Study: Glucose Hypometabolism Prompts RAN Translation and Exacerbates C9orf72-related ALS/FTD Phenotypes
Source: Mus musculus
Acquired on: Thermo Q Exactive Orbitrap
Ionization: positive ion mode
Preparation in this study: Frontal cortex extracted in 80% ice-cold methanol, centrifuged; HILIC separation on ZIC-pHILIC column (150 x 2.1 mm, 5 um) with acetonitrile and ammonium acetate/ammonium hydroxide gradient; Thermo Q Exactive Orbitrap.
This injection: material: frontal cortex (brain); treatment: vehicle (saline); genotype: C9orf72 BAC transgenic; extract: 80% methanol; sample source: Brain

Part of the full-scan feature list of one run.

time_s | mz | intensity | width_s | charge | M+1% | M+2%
600 | 176.091 | 1.7e5 | 15 | - | - | -
600 | 291.021 | 1.3e5 | 7 | - | - | -
600 | 158.117 | 1.1e5 | 24 | - | - | -
600 | 115.086 | 1.1e5 | 19 | - | - | -
600 | 279.118 | 8.9e4 | 10 | - | - | -
600 | 308.090 | 6.3e4 | 16 | - | - | -
600 | 106.086 | 5.6e4 | 13 | - | - | -
600 | 378.150 | 2.8e4 | 7 | - | - | -
601 | 245.106 | 3.2e5 | 21 | - | - | -
601 | 269.039 | 2.6e5 | 9 | - | - | -
601 | 84.044 | 9.4e4 | 6 | - | - | -
601 | 156.070 | 8.3e4 | 6 | - | - | -
601 | 103.086 | 7.7e4 | 12 | - | - | -
601 | 113.071 | 7.7e4 | 16 | - | - | -
601 | 235.024 | 6.7e4 | 7 | - | - | -
601 | 146.081 | 6.4e4 | 10 | - | - | -
601 | 186.185 | 6.4e4 | 21 | - | - | -
601 | 89.059 | 6.1e4 | 11 | - | - | -
601 | 172.169 | 5.9e4 | 10 | - | - | -
601 | 199.038 | 5.8e4 | 9 | - | - | -
601 | 165.113 | 5.7e4 | 10 | - | - | -
601 | 100.112 | 5.6e4 | 17 | - | - | -
601 | 342.138 | 5.4e4 | 7 | - | - | -
601 | 198.168 | 5.2e4 | 15 | - | - | -
601 | 304.174 | 4.8e4 | 12 | - | - | -
601 | 112.075 | 4.2e4 | 10 | - | - | -
602 | 146.980 | 3.9e5 | 15 | - | - | -
602 | 191.040 | 2.3e5 | 6 | - | - | -
602 | 322.105 | 1.4e5 | 10 | - | - | -
602 | 194.102 | 1.3e5 | 10 | - | - | -
602 | 186.123 | 1.0e5 | 15 | - | - | -
602 | 198.123 | 7.8e4 | 8 | - | - | -
602 | 170.096 | 7.8e4 | 19 | - | - | -
602 | 204.122 | 6.4e4 | 8 | - | - | -
602 | 173.020 | 6.0e4 | 7 | - | - | -
602 | 120.055 | 5.7e4 | 12 | - | - | -
602 | 124.112 | 4.9e4 | 9 | - | - | -
602 | 207.079 | 4.7e4 | 12 | - | - | -
602 | 259.091 | 4.5e4 | 5 | - | - | -
602 | 155.117 | 4.4e4 | 7 | - | - | -
604 | 124.087 | 3.7e5 | 28 | - | - | -
604 | 128.018 | 3.1e5 | 4 | - | - | -
604 | 127.086 | 1.6e5 | 5 | - | - | -
604 | 278.124 | 1.6e5 | 9 | - | - | -
604 | 175.107 | 1.5e5 | 15 | - | - | -
604 | 206.077 | 1.3e5 | 17 | - | - | -
604 | 151.047 | 9.1e4 | 6 | - | - | -
604 | 268.103 | 7.6e4 | 13 | - | - | -
604 | 225.053 | 7.1e4 | 6 | - | - | -
604 | 233.914 | 6.9e4 | 8 | - | - | -
604 | 199.180 | 6.0e4 | 12 | - | - | -
604 | 120.101 | 5.9e4 | 16 | - | - | -
605 | 367.149 | 3.5e5 | 13 | 1 | 19 | -
605 | 185.032 | 2.4e5 | 7 | - | - | -
605 | 360.149 | 2.2e5 | 11 | - | - | -
605 | 163.053 | 1.5e5 | 11 | - | - | -
605 | 315.126 | 1.4e5 | 5 | - | - | -
605 | 137.070 | 1.3e5 | 25 | - | - | -
605 | 278.145 | 1.1e5 | 5 | - | - | -
605 | 359.202 | 9.7e4 | 11 | - | - | -
605 | 246.180 | 9.4e4 | 11 | - | - | -
605 | 173.092 | 8.5e4 | 12 | - | - | -
605 | 119.089 | 7.6e4 | 16 | - | - | -
605 | 94.052 | 6.9e4 | 8 | - | - | -
605 | 235.912 | 6.5e4 | 5 | - | - | -
605 | 129.102 | 6.4e4 | 15 | - | - | -
605 | 381.078 | 6.0e4 | 4 | - | - | -
605 | 213.123 | 5.9e4 | 7 | - | - | -
606 | 110.071 | 3.5e5 | 23 | - | - | -
606 | 349.116 | 2.3e5 | 12 | - | - | -
606 | 111.055 | 2.2e5 | 19 | - | - | -
606 | 207.018 | 1.7e5 | 8 | - | - | -
606 | 146.165 | 8.5e4 | 11 | - | - | -
606 | 177.099 | 7.8e4 | 6 | - | - | -
606 | 279.100 | 6.7e4 | 8 | - | - | -
606 | 565.155 | 6.2e4 | 8 | - | - | -
606 | 126.066 | 3.2e4 | 10 | - | - | -
607 | 294.148 | 1.7e5 | 12 | - | - | -
607 | 157.073 | 1.6e5 | 15 | - | - | -
607 | 306.154 | 9.6e4 | 8 | - | - | -
607 | 155.081 | 6.4e4 | 17 | - | - | -
607 | 815.181 | 4.3e4 | 5 | - | - | -
608 | 190.118 | 2.2e5 | 10 | - | - | -
608 | 282.117 | 1.2e5 | 5 | - | - | -
608 | 194.084 | 1.1e5 | 7 | - | - | -
608 | 174.127 | 1.1e5 | 4 | - | - | -
610 | 147.062 | 3.9e5 | 9 | - | - | -
610 | 130.056 | 3.0e5 | 15 | - | - | -
610 | 104.063 | 2.3e5 | 8 | - | - | -
610 | 358.163 | 1.9e5 | 15 | - | - | -
610 | 104.042 | 1.3e5 | 16 | - | - | -
610 | 112.039 | 7.4e4 | 13 | - | - | -
610 | 75.031 | 4.3e4 | 13 | - | - | -
610 | 97.076 | 3.9e4 | 22 | - | - | -
611 | 104.058 | 1.6e5 | 6 | - | - | -
611 | 128.107 | 1.2e5 | 8 | - | - | -
611 | 89.048 | 6.6e4 | 24 | - | - | -
612 | 793.201 | 2.7e5 | 8 | - | - | -
612 | 544.101 | 2.0e5 | 12 | - | - | -
612 | 215.069 | 1.9e5 | 12 | - | - | -
612 | 918.215 | 1.5e5 | 6 | - | - | -
612 | 418.159 | 7.5e4 | 8 | - | - | -
612 | 260.134 | 5.6e4 | 13 | - | - | -
613 | 145.097 | 3.9e5 | 19 | - | - | -
613 | 625.181 | 3.3e5 | 9 | - | - | -
613 | 419.086 | 1.4e5 | 17 | - | - | -
613 | 205.129 | 5.9e4 | 11 | - | - | -
614 | 147.056 | 2.5e5 | 12 | - | - | -
614 | 82.065 | 2.0e5 | 13 | - | - | -
614 | 750.195 | 1.5e5 | 6 | - | - | -
614 | 875.209 | 7.7e4 | 6 | - | - | -
615 | 897.161 | 4.1e5 | 9 | 1 | 39 | 44
615 | 171.095 | 3.4e5 | 442 | - | - | -
615 | 354.099 | 3.1e5 | 9 | - | - | -
615 | 854.155 | 2.2e5 | 8 | - | - | -
615 | 250.139 | 2.1e5 | 6 | - | - | -
615 | 523.046 | 2.1e5 | 20 | - | - | -
615 | 80.049 | 2.1e5 | 21 | - | - | -
615 | 252.034 | 2.0e5 | 9 | - | - | -
615 | 520.087 | 2.0e5 | 6 | - | - | -
615 | 979.168 | 1.4e5 | 6 | - | - | -
615 | 211.074 | 7.4e4 | 11 | - | - | -
615 | 294.072 | 5.9e4 | 20 | - | - | -
617 | 104.076 | 4.1e5 | 25 | - | - | -
617 | 130.060 | 1.3e5 | 25 | - | - | -
617 | 80.964 | 1.3e5 | 7 | - | - | -
618 | 751.091 | 2.2e5 | 7 | - | - | -
618 | 158.096 | 2.0e5 | 70 | - | - | -
618 | 168.047 | 1.8e5 | 8 | - | - | -
618 | 247.096 | 1.4e5 | 11 | - | - | -
618 | 149.037 | 1.4e5 | 12 | - | - | -
618 | 144.045 | 1.3e5 | 11 | - | - | -
618 | 87.047 | 1.2e5 | 9 | - | - | -
618 | 102.091 | 1.2e5 | 9 | - | - | -
618 | 876.105 | 1.1e5 | 6 | - | - | -
618 | 174.127 | 1.1e5 | 37 | - | - | -
618 | 172.073 | 5.6e4 | 14 | - | - | -
619 | 176.091 | 3.5e5 | 13 | - | - | -
619 | 398.032 | 3.3e5 | 17 | - | - | -
619 | 384.088 | 1.9e5 | 13 | - | - | -
619 | 132.071 | 1.9e5 | 6 | - | - | -
619 | 246.021 | 1.3e5 | 20 | - | - | -
619 | 330.009 | 1.0e5 | 6 | - | - | -
619 | 163.977 | 9.2e4 | 13 | - | - | -
619 | 141.065 | 9.0e4 | 31 | - | - | -
620 | 104.078 | 2.6e5 | 19 | - | - | -
620 | 126.031 | 2.3e5 | 17 | - | - | -
620 | 413.175 | 1.9e5 | 7 | - | - | -
620 | 189.030 | 1.8e5 | 25 | - | - | -
620 | 131.162 | 1.8e5 | 59 | - | - | -
620 | 810.130 | 1.7e5 | 18 | - | - | -
620 | 773.074 | 1.3e5 | 25 | - | - | -
620 | 560.141 | 1.1e5 | 5 | - | - | -
620 | 147.029 | 8.4e4 | 6 | - | - | -
621 | 456.181 | 1.6e5 | 7 | - | - | -
621 | 273.018 | 9.8e4 | 12 | - | - | -
621 | 87.041 | 9.4e4 | 13 | - | - | -
623 | 435.126 | 1.2e5 | 8 | - | - | -
623 | 699.106 | 8.3e4 | 7 | - | - | -
623 | 117.102 | 7.8e4 | 15 | - | - | -
623 | 536.163 | 7.2e4 | 4 | - | - | -
623 | 240.053 | 6.7e4 | 7 | - | - | -
623 | 248.169 | 6.0e4 | 51 | - | - | -
623 | 316.126 | 2.9e4 | 8 | - | - | -
624 | 201.015 | 2.9e5 | 8 | - | - | -
624 | 207.018 | 2.0e5 | 12 | - | - | -
624 | 152.070 | 8.9e4 | 7 | - | - | -
624 | 209.017 | 8.6e4 | 12 | - | - | -
624 | 156.138 | 6.6e4 | 10 | - | - | -
625 | 168.044 | 2.0e5 | 18 | - | - | -
625 | 332.094 | 1.7e5 | 10 | - | - | -
625 | 99.055 | 8.9e4 | 31 | - | - | -
625 | 205.118 | 8.6e4 | 13 | - | - | -
625 | 189.086 | 8.0e4 | 11 | - | - | -
625 | 204.122 | 7.8e4 | 7 | - | - | -
625 | 273.107 | 7.2e4 | 17 | - | - | -
625 | 610.182 | 6.0e4 | 8 | - | - | -
625 | 217.106 | 2.4e4 | 10 | - | - | -
626 | 265.084 | 2.1e5 | 11 | - | - | -
626 | 126.102 | 7.4e4 | 27 | - | - | -
626 | 167.081 | 6.8e4 | 11 | - | - | -
626 | 142.086 | 5.4e4 | 5 | - | - | -
627 | 201.053 | 1.8e5 | 10 | - | - | -
627 | 291.118 | 1.3e5 | 27 | - | - | -
627 | 132.083 | 1.0e5 | 23 | - | - | -
627 | 247.128 | 8.7e4 | 12 | - | - | -
627 | 189.098 | 6.4e4 | 10 | - | - | -
627 | 168.065 | 5.9e4 | 14 | - | - | -
627 | 132.085 | 5.2e4 | 21 | - | - | -
627 | 128.045 | 4.2e4 | 6 | - | - | -
629 | 132.071 | 2.6e5 | 29 | - | - | -
629 | 116.034 | 1.1e5 | 10 | - | - | -
629 | 119.089 | 9.6e4 | 30 | - | - | -
629 | 258.075 | 9.5e4 | 7 | - | - | -
629 | 179.063 | 6.1e4 | 26 | - | - | -
629 | 97.076 | 5.8e4 | 19 | - | - | -
629 | 914.142 | 5.8e4 | 5 | - | - | -
629 | 147.063 | 5.4e4 | 8 | - | - | -
629 | 164.143 | 4.8e4 | 11 | - | - | -
629 | 134.057 | 4.5e4 | 6 | - | - | -
629 | 165.131 | 4.2e4 | 8 | - | - | -
629 | 185.092 | 4.1e4 | 23 | - | - | -
629 | 100.050 | 4.0e4 | 12 | - | - | -
630 | 146.980 | 4.0e5 | 19 | - | - | -
630 | 132.072 | 2.1e5 | 19 | - | - | -
630 | 86.096 | 1.8e5 | 62 | - | - | -
630 | 789.128 | 1.5e5 | 10 | 1 | 24 | -
630 | 241.049 | 1.3e5 | 31 | - | - | -
630 | 119.058 | 8.7e4 | 11 | - | - | -
630 | 120.080 | 6.3e4 | 35 | - | - | -
630 | 207.158 | 5.0e4 | 23 | - | - | -
630 | 157.060 | 4.9e4 | 19 | - | - | -
630 | 172.133 | 4.0e4 | 6 | - | - | -
630 | 264.130 | 3.9e4 | 10 | - | - | -
631 | 117.066 | 4.1e5 | 11 | - | - | -
631 | 132.082 | 2.8e5 | 32 | - | - | -
631 | 175.107 | 2.5e5 | 29 | - | - | -
631 | 291.154 | 2.1e5 | 10 | - | - | -
631 | 161.128 | 2.0e5 | 17 | - | - | -
631 | 87.055 | 1.2e5 | 12 | - | - | -
631 | 389.238 | 9.5e4 | 16 | - | - | -
631 | 329.148 | 8.0e4 | 12 | - | - | -
631 | 686.096 | 7.8e4 | 11 | - | - | -
631 | 186.123 | 7.4e4 | 18 | - | - | -
631 | 235.912 | 6.4e4 | 13 | - | - | -
631 | 185.032 | 6.3e4 | 6 | - | - | -
631 | 155.042 | 6.1e4 | 8 | - | - | -
631 | 109.076 | 4.6e4 | 22 | - | - | -
631 | 151.086 | 4.1e4 | 23 | - | - | -
631 | 115.050 | 4.0e4 | 15 | - | - | -
631 | 474.378 | 3.8e4 | 10 | - | - | -
631 | 219.097 | 3.2e4 | 8 | - | - | -
632 | 228.110 | 3.9e5 | 11 | - | - | -
632 | 170.092 | 3.3e5 | 32 | - | - | -
632 | 332.561 | 2.2e5 | 7 | - | - | -
632 | 132.080 | 1.7e5 | 28 | - | - | -
632 | 246.155 | 1.4e5 | 13 | - | - | -
632 | 236.123 | 1.2e5 | 10 | - | - | -
632 | 288.064 | 9.7e4 | 11 | - | - | -
632 | 204.134 | 9.1e4 | 15 | - | - | -
632 | 73.789 | 9.0e4 | 11 | - | - | -
632 | 233.914 | 7.6e4 | 11 | - | - | -
632 | 329.192 | 6.5e4 | 7 | - | - | -
632 | 318.129 | 5.5e4 | 21 | - | - | -
632 | 163.071 | 4.4e4 | 12 | - | - | -
632 | 141.102 | 3.5e4 | 11 | - | - | -
632 | 73.788 | 3.0e4 | 13 | - | - | -
633 | 181.108 | 2.4e5 | 11 | - | - | -
633 | 249.095 | 2.2e5 | 15 | - | - | -
633 | 438.200 | 1.8e5 | 8 | - | - | -
633 | 248.112 | 1.4e5 | 12 | - | - | -
633 | 209.103 | 1.2e5 | 13 | - | - | -
633 | 362.131 | 8.2e4 | 9 | - | - | -
633 | 164.081 | 8.0e4 | 11 | - | - | -
633 | 172.169 | 7.0e4 | 34 | - | - | -
633 | 220.081 | 6.2e4 | 10 | - | - | -
633 | 488.073 | 6.1e4 | 11 | - | - | -
633 | 152.081 | 6.1e4 | 13 | - | - | -
633 | 228.195 | 5.2e4 | 19 | - | - | -
633 | 158.165 | 4.2e4 | 10 | - | - | -
633 | 134.071 | 4.1e4 | 16 | - | - | -
633 | 153.076 | 3.8e4 | 10 | - | - | -
633 | 265.069 | 3.7e4 | 11 | - | - | -
633 | 186.034 | 3.6e4 | 15 | - | - | -
635 | 146.081 | 1.2e5 | 21 | - | - | -
635 | 206.113 | 1.1e5 | 10 | - | - | -
635 | 341.077 | 1.0e5 | 10 | - | - | -
635 | 442.168 | 5.9e4 | 10 | - | - | -
635 | 122.071 | 5.0e4 | 10 | - | - | -
635 | 188.139 | 5.0e4 | 17 | - | - | -
635 | 200.022 | 5.0e4 | 18 | - | - | -
635 | 228.097 | 4.8e4 | 11 | - | - | -
635 | 301.186 | 4.7e4 | 6 | - | - | -
635 | 161.071 | 4.1e4 | 19 | - | - | -
635 | 124.112 | 4.0e4 | 19 | - | - | -
635 | 114.070 | 3.5e4 | 12 | - | - | -
635 | 317.153 | 3.3e4 | 12 | - | - | -
636 | 206.077 | 1.1e5 | 31 | - | - | -
636 | 254.018 | 1.0e5 | 11 | - | - | -
636 | 156.069 | 9.5e4 | 10 | - | - | -
636 | 288.118 | 7.6e4 | 18 | - | - | -
636 | 169.097 | 5.4e4 | 24 | - | - | -
636 | 194.102 | 4.9e4 | 12 | - | - | -
637 | 104.067 | 1.4e5 | 11 | - | - | -
637 | 218.149 | 1.0e5 | 11 | - | - | -
637 | 195.002 | 1.0e5 | 11 | - | - | -
637 | 173.020 | 9.4e4 | 10 | - | - | -
637 | 272.171 | 9.1e4 | 13 | - | - | -
637 | 217.060 | 7.8e4 | 9 | - | - | -
637 | 114.055 | 6.2e4 | 10 | - | - | -
637 | 879.168 | 5.3e4 | 7 | - | - | -
637 | 401.213 | 5.2e4 | 6 | - | - | -
637 | 170.081 | 4.7e4 | 17 | - | - | -
637 | 182.031 | 4.6e4 | 24 | - | - | -
637 | 225.072 | 4.3e4 | 6 | - | - | -
637 | 646.172 | 4.3e4 | 5 | - | - | -
637 | 144.101 | 4.2e4 | 15 | - | - | -
637 | 290.268 | 3.9e4 | 7 | - | - | -
637 | 187.107 | 3.5e4 | 11 | - | - | -
637 | 276.165 | 3.3e4 | 12 | - | - | -
637 | 251.184 | 3.3e4 | 16 | - | - | -
637 | 213.159 | 2.7e4 | 7 | - | - | -
638 | 453.100 | 1.3e5 | 10 | - | - | -
638 | 427.150 | 1.1e5 | 12 | - | - | -
638 | 150.076 | 9.1e4 | 11 | - | - | -
638 | 323.144 | 8.7e4 | 10 | - | - | -
638 | 578.114 | 6.1e4 | 7 | - | - | -
638 | 155.117 | 6.1e4 | 29 | - | - | -
638 | 139.086 | 5.6e4 | 31 | - | - | -
638 | 228.231 | 4.8e4 | 18 | - | - | -
638 | 399.233 | 3.2e4 | 6 | - | - | -
638 | 230.139 | 3.0e4 | 11 | - | - | -
639 | 222.054 | 3.3e5 | 35 | 1 | 11 | -
639 | 124.039 | 8.2e4 | 25 | - | - | -
639 | 138.066 | 4.3e4 | 21 | - | - | -
639 | 236.112 | 4.2e4 | 10 | - | - | -
639 | 385.040 | 3.6e4 | 8 | - | - | -
639 | 84.057 | 3.6e4 | 16 | - | - | -
639 | 140.081 | 3.3e4 | 7 | - | - | -
639 | 224.185 | 3.2e4 | 8 | - | - | -
641 | 250.092 | 1.6e5 | 14 | - | - | -
641 | 205.060 | 1.3e5 | 13 | - | - | -
641 | 260.026 | 1.1e5 | 10 | - | - | -
641 | 456.184 | 1.0e5 | 8 | - | - | -
641 | 294.040 | 8.6e4 | 11 | - | - | -
641 | 102.066 | 8.3e4 | 35 | - | - | -
641 | 168.113 | 5.9e4 | 17 | - | - | -
641 | 94.052 | 5.5e4 | 16 | - | - | -
641 | 192.065 | 4.7e4 | 11 | - | - | -
641 | 157.097 | 4.6e4 | 26 | - | - | -
641 | 280.138 | 4.5e4 | 10 | - | - | -
641 | 392.286 | 3.5e4 | 12 | - | - | -
641 | 281.106 | 3.5e4 | 18 | - | - | -
642 | 151.096 | 2.2e5 | 31 | - | - | -
642 | 164.091 | 1.7e5 | 17 | - | - | -
642 | 320.036 | 1.6e5 | 13 | - | - | -
642 | 402.143 | 1.1e5 | 14 | - | - | -
642 | 303.050 | 9.6e4 | 8 | - | - | -
642 | 150.013 | 8.6e4 | 8 | - | - | -
642 | 138.091 | 8.2e4 | 8 | - | - | -
642 | 473.118 | 7.8e4 | 10 | - | - | -
642 | 184.027 | 7.3e4 | 7 | - | - | -
642 | 207.076 | 6.8e4 | 12 | - | - | -
642 | 389.176 | 6.3e4 | 7 | - | - | -
642 | 161.092 | 6.3e4 | 14 | - | - | -
642 | 132.065 | 6.1e4 | 30 | - | - | -
642 | 193.143 | 5.9e4 | 16 | - | - | -
642 | 100.112 | 5.8e4 | 25 | - | - | -
642 | 212.149 | 5.7e4 | 7 | - | - | -
642 | 210.112 | 5.5e4 | 12 | - | - | -
642 | 72.081 | 5.3e4 | 29 | - | - | -
642 | 113.107 | 4.7e4 | 21 | - | - | -
642 | 82.052 | 4.7e4 | 7 | - | - | -
642 | 316.149 | 4.5e4 | 7 | - | - | -
642 | 133.076 | 2.4e4 | 10 | - | - | -
643 | 198.084 | 2.6e5 | 8 | - | - | -
643 | 370.171 | 2.4e5 | 10 | - | - | -
643 | 111.074 | 2.1e5 | 8 | - | - | -
643 | 365.104 | 2.0e5 | 13 | - | - | -
643 | 234.076 | 1.7e5 | 16 | - | - | -
643 | 231.064 | 1.3e5 | 11 | - | - | -
643 | 270.107 | 1.3e5 | 10 | - | - | -
643 | 146.165 | 1.3e5 | 27 | - | - | -
643 | 260.134 | 1.0e5 | 14 | - | - | -
643 | 318.176 | 9.8e4 | 11 | - | - | -
643 | 158.117 | 9.6e4 | 32 | - | - | -
643 | 180.113 | 7.8e4 | 10 | - | - | -
643 | 214.058 | 6.1e4 | 5 | - | - | -
643 | 124.075 | 6.0e4 | 23 | - | - | -
643 | 127.050 | 5.3e4 | 11 | - | - | -
643 | 160.096 | 4.1e4 | 19 | - | - | -
644 | 157.073 | 4.5e5 | 11 | - | - | -
644 | 349.116 | 3.7e5 | 25 | 1 | 16 | -
644 | 107.070 | 2.5e5 | 87 | - | - | -
644 | 350.100 | 2.4e5 | 8 | - | - | -
644 | 121.068 | 2.4e5 | 5 | - | - | -
644 | 268.103 | 2.1e5 | 17 | - | - | -
644 | 194.117 | 2.0e5 | 436 | - | - | -
644 | 113.071 | 1.6e5 | 17 | - | - | -
644 | 103.086 | 1.5e5 | 30 | - | - | -
644 | 179.129 | 1.5e5 | 7 | - | - | -
644 | 481.250 | 1.3e5 | 6 | - | - | -
644 | 198.010 | 1.1e5 | 8 | - | - | -
644 | 185.589 | 9.8e4 | 4 | - | - | -
644 | 177.099 | 9.1e4 | 7 | - | - | -
644 | 298.096 | 8.0e4 | 17 | - | - | -
644 | 114.127 | 7.5e4 | 29 | - | - | -
644 | 233.149 | 7.4e4 | 6 | - | - | -
644 | 279.100 | 7.2e4 | 4 | - | - | -
644 | 400.242 | 7.1e4 | 33 | - | - | -
644 | 107.047 | 6.5e4 | 6 | - | - | -
644 | 329.004 | 6.2e4 | 8 | - | - | -
644 | 213.094 | 6.1e4 | 10 | - | - | -
644 | 204.086 | 6.0e4 | 8 | - | - | -
644 | 327.007 | 5.5e4 | 28 | - | - | -
644 | 320.090 | 5.2e4 | 8 | - | - | -
644 | 262.141 | 4.7e4 | 10 | - | - | -
644 | 139.122 | 4.7e4 | 12 | - | - | -
644 | 213.123 | 4.6e4 | 5 | - | - | -
644 | 331.110 | 4.5e4 | 8 | - | - | -
